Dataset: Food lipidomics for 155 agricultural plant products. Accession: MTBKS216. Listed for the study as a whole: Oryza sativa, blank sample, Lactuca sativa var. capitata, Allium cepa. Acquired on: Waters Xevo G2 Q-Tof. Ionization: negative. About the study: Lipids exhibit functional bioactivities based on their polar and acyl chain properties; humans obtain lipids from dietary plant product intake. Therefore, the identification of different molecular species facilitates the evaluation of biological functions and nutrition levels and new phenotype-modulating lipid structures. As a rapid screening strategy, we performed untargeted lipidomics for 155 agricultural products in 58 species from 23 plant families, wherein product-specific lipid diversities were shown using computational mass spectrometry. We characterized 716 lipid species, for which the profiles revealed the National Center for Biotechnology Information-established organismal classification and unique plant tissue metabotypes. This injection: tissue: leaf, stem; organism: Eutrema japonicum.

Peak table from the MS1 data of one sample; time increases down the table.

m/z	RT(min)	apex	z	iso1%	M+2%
107.023	0.18	1.7e2	-	-	-
255.823	0.19	4.3e2	-	-	-
136.053	0.19	2.2e2	-	-	-
132.865	0.19	1.7e2	-	-	-
195.808	0.19	3.4e2	-	-	-
257.824	0.19	2.6e2	-	-	-
322.713	0.19	2.8e2	-	-	-
130.039	0.19	1.4e2	-	-	-
160.845	0.20	1.8e2	-	-	-
182.838	0.20	1.5e2	-	-	-
210.946	0.20	2.8e2	-	-	-
168.885	0.20	1.5e2	-	-	-
125.874	0.21	2.0e2	-	-	-
320.718	0.21	3.4e2	-	-	-
261.895	0.21	4.1e2	-	-	-
609.147	0.23	5.9e2	-	-	-
400.074	0.23	5.2e2	-	-	-
377.095	0.23	2.1e2	-	-	-
755.208	0.23	1.9e2	-	-	-
466.073	0.25	6.1e2	-	-	-
225.061	0.25	5.7e2	-	-	-
128.033	0.25	4.3e2	-	-	-
549.164	0.25	2.8e2	-	-	-
184.060	0.25	2.1e2	-	-	-
503.165	0.26	5.9e2	-	-	-
131.034	0.26	5.8e2	-	-	-
386.057	0.26	4.4e2	-	-	-
960.293	0.26	1.7e2	-	-	-
187.015	0.28	5.0e2	-	-	-
118.045	0.28	3.3e2	-	-	-
157.046	0.28	3.2e2	-	-	-
375.074	0.28	3.0e2	-	-	-
217.007	0.28	2.6e2	-	-	-
164.071	0.30	5.2e2	-	-	-
348.037	0.30	3.6e2	-	-	-
287.046	0.30	2.9e2	-	-	-
355.038	0.35	4.9e2	-	-	-
228.999	0.35	4.5e2	-	-	-
113.998	0.35	4.2e2	-	-	-
111.012	0.35	2.8e2	-	-	-
